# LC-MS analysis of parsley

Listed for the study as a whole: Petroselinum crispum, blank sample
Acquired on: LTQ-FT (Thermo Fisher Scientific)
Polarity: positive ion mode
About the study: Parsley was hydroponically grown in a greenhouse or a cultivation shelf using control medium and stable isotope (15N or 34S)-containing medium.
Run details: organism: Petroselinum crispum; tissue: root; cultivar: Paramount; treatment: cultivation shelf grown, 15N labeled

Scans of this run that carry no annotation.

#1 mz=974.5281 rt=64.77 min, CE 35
{440.5051, 43} | {443.3307, 45} | {453.3037, 42} | {526.6182, 28} | {536.9417, 44} | {567.5532, 14} | {578.2355, 41} | {601.6354, 15} | {609.7294, 18} | {647.3782, 27} | {655.3850, 32} | {663.3655, 20} | {727.6572, 30} | {751.5041, 22} | {780.5211, 57} | {806.6866, 39} | {808.7593, 37} | {811.1525, 17} | {841.4660, 72} | {844.8574, 44} | {877.4699, 51} | {893.8552, 22} | {911.7847, 70} | {916.0606, 26} | {918.5685, 55} | {937.6596, 51} | {942.7072, 26} | {956.2422, 100}

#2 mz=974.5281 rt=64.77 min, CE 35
{381.9885, 20} | {439.1342, 15} | {440.0632, 35} | {448.1371, 40} | {459.1545, 22} | {472.3641, 12} | {501.1124, 39} | {604.8327, 30} | {615.7120, 19} | {649.4342, 20} | {683.7305, 22} | {697.3162, 37} | {732.2134, 18} | {749.3112, 32} | {757.2881, 37} | {769.1649, 23} | {783.3223, 21} | {811.2803, 14} | {813.6199, 20} | {826.5571, 47} | {827.5411, 26} | {837.6857, 14} | {844.7095, 20} | {893.6588, 25} | {901.6603, 24} | {952.8347, 53} | {956.6550, 55} | {957.3513, 100}

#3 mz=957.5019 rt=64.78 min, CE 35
{301.3197, 17} | {313.0694, 17} | {371.2016, 10} | {399.2671, 13} | {502.5003, 25} | {613.5874, 51} | {642.7315, 31} | {675.4163, 19} | {679.6432, 7} | {681.5467, 62} | {682.7585, 66} | {750.9331, 50} | {777.5106, 42} | {791.2903, 8} | {809.3782, 21} | {868.7380, 18} | {876.6169, 100} | {877.7902, 38} | {881.8775, 55} | {885.7829, 31} | {895.6616, 42} | {898.5934, 19} | {921.6135, 79} | {929.7402, 66} | {938.6321, 99} | {939.5034, 59}

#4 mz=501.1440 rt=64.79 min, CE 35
{144.8293, 5} | {162.9406, 34} | {284.9770, 5} | {303.1219, 23} | {319.7399, 5} | {320.3670, 5} | {321.0396, 65} | {324.9024, 29} | {339.1249, 56} | {447.0047, 7} | {464.7198, 5} | {482.2134, 14} | {482.9720, 100}

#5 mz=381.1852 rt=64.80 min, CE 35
{123.0548, 24} | {129.1200, 9} | {130.9973, 5} | {143.0476, 5} | {155.1016, 4} | {177.0556, 5} | {181.0336, 6} | {185.1266, 4} | {241.2585, 100} | {259.2996, 6} | {273.2090, 23} | {275.1578, 86} | {293.1827, 8} | {317.2955, 8} | {335.3304, 20} | {363.3130, 85}

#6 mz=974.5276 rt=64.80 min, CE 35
{477.8726, 27} | {482.9025, 18} | {493.3027, 21} | {499.3272, 20} | {500.5883, 74} | {501.3406, 10} | {533.4398, 58} | {597.0567, 41} | {651.3881, 24} | {669.5423, 11} | {673.4877, 35} | {708.5634, 43} | {750.4171, 51} | {752.2587, 15} | {809.5458, 37} | {829.4940, 53} | {844.5329, 32} | {900.5581, 100} | {913.3401, 54} | {917.0502, 61} | {930.8061, 40} | {956.3702, 93} | {957.6856, 41}

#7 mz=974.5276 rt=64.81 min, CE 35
{407.4622, 12} | {542.7188, 50} | {559.3859, 9} | {613.6991, 33} | {682.8106, 28} | {698.1265, 28} | {734.6379, 71} | {756.3544, 12} | {794.2361, 24} | {807.1396, 25} | {818.4536, 72} | {858.4338, 47} | {894.2692, 19} | {896.1367, 10} | {897.3730, 15} | {914.7359, 21} | {937.8188, 24} | {941.5525, 31} | {955.6628, 77} | {956.7209, 100}

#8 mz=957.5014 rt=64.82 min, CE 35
{271.0912, 14} | {359.2156, 33} | {362.1038, 26} | {409.3107, 19} | {498.9425, 48} | {521.4688, 27} | {525.5331, 27} | {611.3676, 37} | {630.3568, 36} | {667.2921, 14} | {681.6447, 37} | {745.5372, 28} | {755.5092, 21} | {771.9725, 65} | {805.2667, 30} | {807.6347, 29} | {809.7983, 21} | {825.9545, 25} | {847.7393, 43} | {862.2581, 21} | {868.1871, 28} | {868.8063, 53} | {872.3154, 40} | {914.0505, 54} | {929.0740, 28} | {930.3094, 80} | {933.2303, 45} | {939.6068, 100}

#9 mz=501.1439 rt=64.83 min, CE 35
{144.9398, 7} | {162.9492, 40} | {285.0534, 4} | {303.0367, 25} | {320.1481, 9} | {321.0124, 69} | {325.0237, 28} | {338.9175, 60} | {464.7337, 5} | {482.5444, 38} | {483.1502, 100}

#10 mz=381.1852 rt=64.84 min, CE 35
{123.0650, 21} | {129.0388, 9} | {143.0816, 5} | {149.0441, 5} | {158.1218, 5} | {181.1402, 7} | {237.1920, 5} | {241.1588, 66} | {273.2081, 18} | {275.1920, 66} | {283.1914, 9} | {293.2930, 9} | {317.2944, 5} | {323.1657, 6} | {335.2951, 32} | {337.3921, 5} | {339.2541, 4} | {345.3228, 7} | {353.4115, 6} | {362.3362, 33} | {363.3878, 100}

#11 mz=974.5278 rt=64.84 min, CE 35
{316.7274, 32} | {413.4249, 19} | {532.5806, 32} | {535.2266, 14} | {625.5914, 80} | {637.2372, 9} | {648.5541, 13} | {677.2026, 29} | {680.2827, 17} | {695.4266, 26} | {700.8026, 100} | {741.7257, 59} | {745.8839, 33} | {757.4854, 17} | {791.5040, 38} | {793.8613, 27} | {804.8005, 19} | {826.5676, 60} | {831.5085, 46} | {843.1656, 22} | {849.4964, 45} | {862.8247, 19} | {889.8321, 29} | {917.7405, 69} | {919.6683, 51} | {928.3543, 79} | {955.2645, 37} | {956.3546, 59}

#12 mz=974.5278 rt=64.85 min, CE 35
{291.0169, 11} | {330.0586, 33} | {339.1092, 20} | {435.3571, 21} | {439.4466, 25} | {448.9545, 19} | {482.8016, 19} | {501.1259, 33} | {519.3543, 11} | {625.4379, 36} | {659.5888, 10} | {660.9733, 21} | {693.0026, 14} | {711.8080, 14} | {713.7766, 35} | {714.9207, 31} | {749.6168, 21} | {775.2415, 21} | {806.7587, 18} | {826.9316, 70} | {860.5114, 34} | {864.0725, 13} | {879.4931, 13} | {885.5256, 27} | {895.5898, 19} | {956.5905, 100} | {957.2162, 18} | {957.9490, 11}

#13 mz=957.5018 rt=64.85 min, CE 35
{388.1963, 31} | {445.2314, 22} | {452.4090, 14} | {508.3142, 12} | {512.5607, 21} | {539.5524, 27} | {605.6542, 11} | {615.2642, 15} | {622.6500, 28} | {679.5179, 55} | {680.6725, 11} | {681.5129, 47} | {698.3724, 16} | {699.5087, 20} | {735.3190, 10} | {751.1812, 17} | {783.3019, 43} | {784.6511, 18} | {808.8286, 11} | {835.2392, 17} | {841.0221, 11} | {875.8898, 24} | {913.4995, 57} | {919.5816, 40} | {921.5886, 18} | {927.1313, 100} | {939.3511, 38} | {940.0457, 31}

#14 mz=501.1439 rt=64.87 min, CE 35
{145.1361, 5} | {162.8932, 49} | {281.1570, 4} | {285.1967, 5} | {303.0992, 25} | {320.8978, 86} | {325.0994, 32} | {338.2355, 8} | {338.9991, 54} | {409.2287, 4} | {446.9479, 7} | {465.1893, 12} | {482.3585, 24} | {483.0032, 100}

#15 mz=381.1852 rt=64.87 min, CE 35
{122.9508, 24} | {131.0418, 5} | {158.0433, 6} | {167.0867, 8} | {177.0541, 4} | {181.0122, 6} | {195.2172, 5} | {200.0242, 4} | {201.0513, 5} | {204.0237, 5} | {207.1286, 5} | {208.0602, 7} | {219.1241, 4} | {241.2319, 75} | {259.2854, 9} | {265.1900, 8} | {273.2734, 20} | {275.1942, 56} | {277.3134, 6} | {283.3223, 6} | {291.1538, 6} | {293.2580, 8} | {309.2376, 4} | {317.3549, 6} | {335.3783, 37} | {352.2440, 5} | {362.4141, 31} | {363.3699, 100}

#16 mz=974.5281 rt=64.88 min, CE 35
{326.2220, 23} | {403.4617, 27} | {536.5510, 75} | {554.6337, 17} | {599.5152, 12} | {644.2725, 12} | {649.0875, 22} | {670.6218, 11} | {675.6519, 25} | {679.4559, 60} | {695.3953, 64} | {720.0313, 51} | {750.0778, 75} | {754.4070, 35} | {780.6022, 22} | {808.3244, 39} | {811.3470, 61} | {826.8531, 33} | {851.2999, 16} | {883.6403, 39} | {886.4966, 40} | {888.4827, 18} | {894.3788, 22} | {928.9604, 36} | {935.7412, 32} | {949.8126, 100} | {956.4563, 73} | {958.6302, 41}

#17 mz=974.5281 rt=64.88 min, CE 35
{338.9915, 27} | {389.2688, 15} | {404.3882, 19} | {466.2382, 49} | {468.3219, 39} | {484.3322, 12} | {580.4429, 14} | {589.6028, 30} | {685.3932, 25} | {730.5700, 13} | {741.7042, 63} | {746.0455, 37} | {770.6260, 100} | {811.4164, 48} | {816.8298, 22} | {828.3821, 39} | {829.1746, 33} | {833.4531, 35} | {836.2974, 50} | {837.0583, 30} | {880.5181, 38} | {885.7947, 33} | {895.7042, 86} | {919.7090, 52} | {928.0594, 86} | {930.5386, 32} | {937.5598, 55} | {956.9927, 86}

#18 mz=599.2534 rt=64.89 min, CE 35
{365.2616, 4} | {437.3444, 7} | {469.3582, 5} | {555.3426, 8} | {567.2162, 100} | {581.4116, 5}

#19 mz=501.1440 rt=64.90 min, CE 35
{162.9791, 33} | {303.1421, 23} | {320.2455, 15} | {321.0082, 47} | {324.9062, 25} | {327.3776, 4} | {338.9394, 51} | {446.7266, 10} | {455.2094, 6} | {465.2019, 9} | {482.1436, 13} | {482.9272, 100} | {483.6630, 7} | {491.4674, 19} | {492.3374, 7}

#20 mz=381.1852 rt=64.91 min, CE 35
{122.9987, 19} | {129.0472, 6} | {143.1003, 5} | {177.0330, 4} | {181.0895, 4} | {187.2319, 5} | {195.0051, 6} | {207.1677, 9} | {208.1767, 7} | {241.2378, 61} | {259.2616, 6} | {265.1554, 5} | {273.1340, 15} | {275.2617, 39} | {277.2991, 8} | {283.1221, 11} | {289.3451, 5} | {293.2330, 9} | {311.2870, 6} | {317.1829, 4} | {319.3622, 5} | {335.3769, 26} | {344.4275, 8} | {363.3518, 100}

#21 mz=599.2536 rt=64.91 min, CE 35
{437.2625, 8} | {555.5530, 4} | {567.1443, 100} | {581.4228, 5}

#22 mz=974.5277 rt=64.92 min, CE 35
{327.3944, 24} | {339.8423, 16} | {371.2500, 51} | {373.4485, 26} | {509.6677, 11} | {549.8519, 17} | {560.4354, 38} | {627.2925, 15} | {646.2074, 22} | {674.6945, 18} | {749.1088, 48} | {788.3415, 37} | {805.5946, 58} | {815.2443, 40} | {820.4684, 12} | {826.9789, 20} | {844.5722, 77} | {882.3862, 73} | {897.8242, 26} | {909.4046, 34} | {912.9684, 16} | {930.2176, 15} | {931.8939, 18} | {942.7714, 10} | {945.9820, 41} | {955.7289, 100} | {956.5799, 65} | {965.3664, 53}

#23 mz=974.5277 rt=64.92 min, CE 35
{347.2460, 28} | {363.3160, 38} | {370.0632, 19} | {419.7149, 13} | {518.8642, 21} | {524.6202, 17} | {553.4265, 58} | {555.2530, 46} | {569.6716, 49} | {623.6461, 51} | {717.7892, 16} | {727.0175, 40} | {765.5892, 21} | {784.9097, 32} | {792.3888, 21} | {798.3976, 31} | {813.4380, 56} | {827.3872, 16} | {836.3905, 17} | {844.9949, 47} | {864.0734, 23} | {921.2792, 33} | {931.5468, 100} | {938.1744, 44} | {940.7739, 19} | {947.9291, 48} | {956.3141, 32} | {957.3374, 44}

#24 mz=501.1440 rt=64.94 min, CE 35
{162.9082, 24} | {192.0377, 4} | {285.2089, 6} | {289.1052, 5} | {302.9155, 8} | {320.2783, 12} | {320.9749, 57} | {324.9316, 22} | {338.2387, 7} | {339.1013, 61} | {347.3952, 5} | {369.2732, 7} | {382.8269, 6} | {400.3912, 6} | {427.1264, 14} | {436.2046, 7} | {437.2345, 6} | {445.3444, 5} | {446.9799, 6} | {452.0979, 7} | {482.5022, 53} | {483.2000, 100} | {486.3908, 5}

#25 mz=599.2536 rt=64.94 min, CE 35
{437.3172, 8} | {523.4377, 5} | {555.4266, 5} | {566.5077, 19} | {567.2932, 100} | {581.4319, 7}

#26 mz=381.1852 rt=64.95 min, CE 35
{123.0684, 17} | {128.9954, 6} | {177.0462, 6} | {185.0805, 5} | {195.0553, 4} | {207.0872, 13} | {208.0460, 11} | {209.0485, 5} | {211.1511, 4} | {235.2429, 4} | {241.2037, 60} | {273.2932, 9} | {275.2131, 46} | {293.1481, 10} | {302.2733, 5} | {309.3121, 4} | {311.2065, 5} | {321.3087, 8} | {326.4038, 5} | {335.3308, 35} | {344.3065, 12} | {345.2943, 6} | {353.1671, 5} | {363.2651, 100} | {372.1814, 6}

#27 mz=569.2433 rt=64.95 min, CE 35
{180.8971, 7} | {259.2070, 30} | {273.2332, 7} | {275.1358, 8} | {277.1903, 6} | {291.2469, 7} | {317.2344, 10} | {335.3033, 8} | {343.2875, 5} | {345.2718, 6} | {403.2726, 19} | {405.2952, 13} | {421.2719, 100} | {437.4474, 5} | {438.4135, 30} | {439.3779, 50} | {475.3728, 10} | {492.0775, 5} | {493.4095, 23} | {533.2018, 6} | {550.3514, 14} | {551.3286, 83} | {559.7681, 5}

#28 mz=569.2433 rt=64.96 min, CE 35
{422.5110, 17} | {423.3303, 100} | {440.3766, 4} | {441.3328, 11} | {495.3671, 8} | {552.3834, 6} | {553.3625, 5}

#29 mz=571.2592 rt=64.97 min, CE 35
{422.4761, 13} | {423.3666, 100} | {441.2662, 10} | {495.3855, 7} | {553.3786, 4}

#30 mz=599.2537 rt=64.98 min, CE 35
{437.3331, 5} | {567.1947, 100} | {581.3388, 5}

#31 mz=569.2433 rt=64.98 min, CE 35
{181.1294, 9} | {231.1298, 6} | {235.1605, 7} | {259.2054, 35} | {273.1352, 8} | {275.1702, 10} | {277.2292, 5} | {291.2259, 8} | {317.2380, 11} | {335.2959, 7} | {343.3469, 4} | {345.3248, 7} | {389.3736, 6} | {403.2932, 18} | {405.3644, 11} | {421.3062, 100} | {437.2290, 7} | {438.3751, 36} | {439.2682, 58} | {475.4103, 12} | {492.1525, 6} | {493.2950, 29} | {523.3069, 8} | {533.4681, 5} | {550.4277, 22} | {551.3577, 97}

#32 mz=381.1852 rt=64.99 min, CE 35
{122.9443, 11} | {129.1049, 5} | {177.1082, 7} | {187.2147, 4} | {195.1073, 8} | {196.1989, 4} | {201.0055, 5} | {207.1922, 15} | {208.1132, 11} | {222.1391, 6} | {241.2570, 43} | {259.2341, 9} | {271.2589, 5} | {273.1540, 6} | {275.2883, 29} | {283.2395, 5} | {284.2852, 7} | {301.3200, 8} | {302.0748, 6} | {321.1478, 7} | {335.4091, 16} | {349.3357, 4} | {362.3049, 30} | {363.3714, 100}

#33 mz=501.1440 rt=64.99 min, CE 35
{162.8116, 8} | {303.1490, 6} | {318.2142, 4} | {320.9750, 29} | {325.1337, 11} | {338.8929, 30} | {371.2093, 9} | {382.2007, 4} | {416.7382, 5} | {455.7573, 9} | {457.1920, 4} | {483.0363, 100} | {492.1821, 5}

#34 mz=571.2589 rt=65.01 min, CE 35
{423.3616, 100} | {441.2446, 8} | {495.4654, 8}

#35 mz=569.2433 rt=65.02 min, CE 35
{181.0854, 8} | {234.9419, 5} | {257.1858, 5} | {259.1455, 35} | {273.1647, 7} | {275.2292, 9} | {277.0562, 5} | {291.1476, 12} | {311.1596, 6} | {317.2864, 9} | {335.1721, 7} | {343.2076, 6} | {345.3773, 5} | {403.3678, 17} | {405.3123, 17} | {421.3100, 85} | {437.2418, 10} | {438.2909, 38} | {439.2495, 63} | {475.3965, 14} | {492.3532, 5} | {493.3829, 28} | {523.2875, 5} | {550.5821, 23} | {551.3752, 100} | {559.6967, 5}

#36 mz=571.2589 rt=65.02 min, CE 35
{423.3178, 100} | {424.3024, 23} | {441.1625, 11} | {495.3223, 7}

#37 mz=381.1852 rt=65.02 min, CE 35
{122.9945, 9} | {128.9833, 7} | {164.0300, 5} | {177.0576, 5} | {181.1514, 5} | {195.1517, 7} | {195.9776, 5} | {207.1216, 8} | {208.1716, 11} | {209.0131, 5} | {237.1648, 6} | {241.1962, 35} | {251.2110, 5} | {263.3119, 7} | {273.1658, 6} | {274.7089, 6} | {283.1411, 10} | {293.1625, 8} | {301.3077, 5} | {302.3394, 5} | {307.3115, 5} | {321.0488, 5} | {323.1345, 7} | {334.7037, 7} | {344.3941, 9} | {349.2426, 8} | {362.3836, 48} | {363.3848, 100}

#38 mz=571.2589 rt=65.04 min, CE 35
{423.2543, 100} | {441.2237, 7} | {495.3879, 8}

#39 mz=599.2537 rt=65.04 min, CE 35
{437.4485, 6} | {566.7943, 45} | {567.4386, 100} | {581.4035, 5}

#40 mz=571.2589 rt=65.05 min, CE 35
{423.3336, 100} | {424.3242, 24} | {441.2805, 10} | {495.3687, 7}

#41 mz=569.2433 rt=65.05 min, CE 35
{181.0889, 10} | {231.2310, 5} | {235.0192, 5} | {241.1552, 5} | {257.2285, 5} | {259.2014, 30} | {273.1967, 10} | {275.2784, 10} | {277.2052, 8} | {291.1880, 8} | {317.1922, 12} | {335.2938, 8} | {345.2149, 6} | {403.2368, 22} | {405.3826, 14} | {420.1838, 16} | {421.2767, 100} | {422.3190, 6} | {437.2867, 11} | {438.3331, 45} | {439.2292, 65} | {475.4506, 13} | {492.3198, 7} | {493.2933, 27} | {523.3569, 6} | {533.4841, 5} | {550.4694, 20} | {551.3439, 97}

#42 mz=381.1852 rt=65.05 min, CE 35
{122.9264, 8} | {161.1819, 7} | {167.1470, 5} | {177.0624, 6} | {179.1848, 5} | {195.1164, 8} | {207.1807, 13} | {222.1777, 7} | {241.3026, 30} | {259.1836, 6} | {265.2675, 8} | {267.0807, 5} | {273.1214, 12} | {275.2797, 21} | {277.1204, 6} | {283.1128, 10} | {293.2077, 8} | {302.3345, 15} | {317.3224, 5} | {321.2456, 5} | {323.1594, 10} | {335.2074, 28} | {336.9069, 9} | {344.3195, 8} | {345.3408, 9} | {353.2365, 9} | {362.4310, 46} | {363.3073, 100}

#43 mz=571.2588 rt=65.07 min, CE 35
{422.4960, 12} | {423.3332, 100} | {441.2878, 6} | {495.3635, 7}

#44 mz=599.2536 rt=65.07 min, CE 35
{437.3771, 6} | {567.1664, 100}

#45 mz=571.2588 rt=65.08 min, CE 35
{423.3555, 100} | {424.3562, 22} | {441.1583, 12} | {495.3059, 8}

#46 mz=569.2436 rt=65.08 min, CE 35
{181.1301, 5} | {229.1585, 4} | {235.1072, 5} | {257.2630, 4} | {258.1728, 4} | {259.2191, 27} | {273.2152, 7} | {275.1965, 6} | {276.9620, 8} | {291.2402, 8} | {317.2517, 11} | {335.1461, 7} | {389.2169, 5} | {403.1844, 19} | {405.3394, 13} | {420.3395, 13} | {421.3231, 85} | {422.4277, 6} | {437.3948, 17} | {438.4604, 62} | {439.2769, 52} | {475.4489, 14} | {492.1620, 8} | {493.2737, 26} | {523.3443, 4} | {533.3773, 5} | {550.2502, 18} | {551.3275, 100}

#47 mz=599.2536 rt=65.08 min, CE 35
{437.3127, 5} | {567.2494, 100} | {568.2921, 28}

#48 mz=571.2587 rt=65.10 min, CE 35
{422.4570, 10} | {423.3263, 100} | {441.2271, 8} | {495.2516, 9}

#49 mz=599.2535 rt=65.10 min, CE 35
{437.2402, 5} | {567.2161, 100}

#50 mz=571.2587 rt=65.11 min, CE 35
{423.3502, 100} | {424.3586, 17} | {441.1700, 12} | {495.3378, 7}

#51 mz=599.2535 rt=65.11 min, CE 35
{437.2994, 5} | {567.2672, 100} | {568.3370, 23}
